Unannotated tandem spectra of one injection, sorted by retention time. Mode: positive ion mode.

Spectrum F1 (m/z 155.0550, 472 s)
mz,intensity
77.038,6
89.040,7
115.055,70
126.046,9
127.056,72
128.063,87
128.072,25
129.068,9
129.075,6
141.071,5
145.066,8
152.058,11
152.068,20
153.071,100

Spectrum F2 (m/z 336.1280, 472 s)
mz,intensity
174.016,100
175.022,6
241.175,6
263.165,6
295.135,10
295.236,5

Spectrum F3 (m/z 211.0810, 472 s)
mz,intensity
129.070,7
141.069,6
152.066,7
153.072,25
154.069,6
155.086,8
167.087,15
168.095,27
178.080,18
181.061,6
193.106,8
195.076,5
196.090,100
197.088,8

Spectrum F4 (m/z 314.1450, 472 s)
mz,intensity
96.048,13
107.089,18
126.055,36
129.068,23
138.054,35
143.094,13
147.122,14
152.035,100
159.118,27
163.147,37
189.132,12
213.139,12
241.114,18
297.191,32

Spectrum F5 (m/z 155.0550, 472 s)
mz,intensity
72.944,29
101.044,11
115.052,31
115.058,59
115.068,9
126.052,12
126.059,21
127.055,100
128.063,92
129.071,70
141.076,17
152.067,34
153.064,39
153.073,90

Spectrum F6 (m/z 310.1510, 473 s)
mz,intensity
194.100,14
195.104,28
196.112,7
224.107,9
225.118,6
227.095,35
236.109,17
264.176,100
265.181,11
292.171,33
293.173,6

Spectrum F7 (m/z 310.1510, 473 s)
mz,intensity
194.096,17
194.106,7
195.108,32
196.113,7
208.116,4
224.112,5
225.118,7
227.094,42
236.105,14
264.176,100
265.172,5
265.183,17
292.173,47
295.159,5

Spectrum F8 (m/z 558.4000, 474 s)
mz,intensity
59.048,8
115.073,5
117.092,100
173.116,5
175.134,43
176.132,4
207.069,5
370.701,7
505.173,6
523.331,5

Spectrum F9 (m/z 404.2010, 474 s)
mz,intensity
147.120,7
175.113,16
203.108,89
204.116,11
207.147,5
231.098,6
235.135,66
263.128,100
264.127,4
264.138,6
267.159,14
295.154,6

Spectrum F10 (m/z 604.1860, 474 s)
mz,intensity
149.024,10
207.067,100
208.072,10
215.093,11
277.061,5
355.080,13
413.123,80
413.141,13
414.125,9
414.140,5
421.162,5
542.191,4
569.169,5
575.311,5

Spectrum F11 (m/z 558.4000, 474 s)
mz,intensity
59.047,6
59.053,13
99.085,8
101.101,7
103.080,7
115.078,11
117.091,100
175.132,58
176.133,7
233.168,7
233.179,21
247.061,5
379.222,8
460.263,7

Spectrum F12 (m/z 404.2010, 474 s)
mz,intensity
147.121,8
175.107,9
175.117,8
203.108,92
204.111,14
207.144,12
231.101,21
235.128,20
235.139,37
236.141,4
263.129,100
264.135,13
267.162,18
295.149,7

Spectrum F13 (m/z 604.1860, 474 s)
mz,intensity
149.024,17
157.050,6
207.066,100
208.075,9
215.093,13
278.089,6
355.093,8
413.122,63
414.117,5
414.134,12
464.230,4

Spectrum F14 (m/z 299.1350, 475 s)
mz,intensity
181.106,6
187.074,4
197.059,11
199.077,17
203.069,9
211.077,100
212.080,8
213.093,20
214.096,4
215.073,13
225.092,35
239.106,19
281.152,6

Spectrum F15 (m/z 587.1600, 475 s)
mz,intensity
149.027,100
189.055,19
203.154,13
207.063,89
207.072,85
207.087,20
208.064,27
215.088,28
277.062,13
355.075,17
355.088,24
413.122,51
414.117,16
449.810,13

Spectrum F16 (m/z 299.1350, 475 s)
mz,intensity
185.062,5
187.077,7
195.119,6
197.057,6
199.075,11
199.085,7
203.070,10
211.077,100
212.083,11
213.088,14
213.101,7
215.070,5
225.092,29
239.108,25

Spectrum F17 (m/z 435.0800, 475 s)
mz,intensity
109.075,28
189.055,22
194.081,17
247.102,20
287.093,91
291.179,29
308.155,21
336.081,20
345.208,23
394.077,19
394.193,100
394.227,19
395.209,40
417.274,24

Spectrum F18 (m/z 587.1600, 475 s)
mz,intensity
132.106,8
149.021,11
149.028,14
207.065,100
208.068,8
215.093,13
215.099,6
277.071,8
341.228,12
355.088,10
413.115,24
413.135,32
414.122,6
542.204,12

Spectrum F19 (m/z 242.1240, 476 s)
mz,intensity
123.120,4
144.081,4
186.088,5
200.109,100
201.108,5
201.118,5
209.122,10
209.131,4
212.107,26
213.115,4
214.117,5
214.126,5

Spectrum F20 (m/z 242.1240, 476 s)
mz,intensity
200.109,100
201.108,10
209.117,6
212.103,11
212.111,25
213.118,5

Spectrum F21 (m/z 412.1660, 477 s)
mz,intensity
133.104,12
149.026,52
168.184,8
177.121,8
189.054,19
207.066,9
212.116,11
274.195,8
289.116,52
297.040,100
297.053,39
311.147,8
355.083,22
394.319,15

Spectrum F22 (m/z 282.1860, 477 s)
mz,intensity
88.026,48
103.052,46
105.072,100
112.973,45
133.071,52
134.101,43
147.115,46
149.135,45
155.085,92
185.127,47
210.138,45
235.140,46
239.168,81
267.209,46

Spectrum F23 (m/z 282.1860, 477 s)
mz,intensity
93.069,21
133.065,65
134.096,14
135.120,17
147.118,100
155.064,15
157.106,15
159.111,19
173.107,21
187.089,18
223.144,15
226.160,19
238.155,15
265.180,15

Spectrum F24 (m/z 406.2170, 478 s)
mz,intensity
177.128,19
205.123,82
206.128,9
233.118,14
237.149,24
265.144,100
266.148,12
269.175,10
297.170,7

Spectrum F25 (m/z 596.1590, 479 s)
mz,intensity
149.024,25
207.065,100
208.070,6
355.084,8
413.123,27
414.128,4
561.140,11

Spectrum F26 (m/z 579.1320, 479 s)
mz,intensity
149.023,45
207.065,100
208.071,6
355.080,12
413.126,19

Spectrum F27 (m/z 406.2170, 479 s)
mz,intensity
177.128,23
205.123,84
206.128,9
233.119,13
237.149,22
265.144,100
266.149,12
269.176,14
297.172,5

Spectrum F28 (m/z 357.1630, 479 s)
mz,intensity
149.136,9
159.118,8
177.128,83
178.127,5
205.124,100
206.127,12
237.150,4

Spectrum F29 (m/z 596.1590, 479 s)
mz,intensity
149.024,22
207.065,100
208.068,6
355.083,8
413.125,25
561.138,11

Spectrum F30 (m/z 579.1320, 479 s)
mz,intensity
149.024,53
207.065,100
355.080,10
413.123,13

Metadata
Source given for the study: cover crops
Study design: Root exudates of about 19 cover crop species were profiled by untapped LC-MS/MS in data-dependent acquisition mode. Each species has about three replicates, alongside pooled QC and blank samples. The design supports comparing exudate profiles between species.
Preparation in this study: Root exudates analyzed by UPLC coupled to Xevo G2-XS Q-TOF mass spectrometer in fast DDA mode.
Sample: material: root exudate
Project: CoverCrop RootExudates LCMS/MS DDA
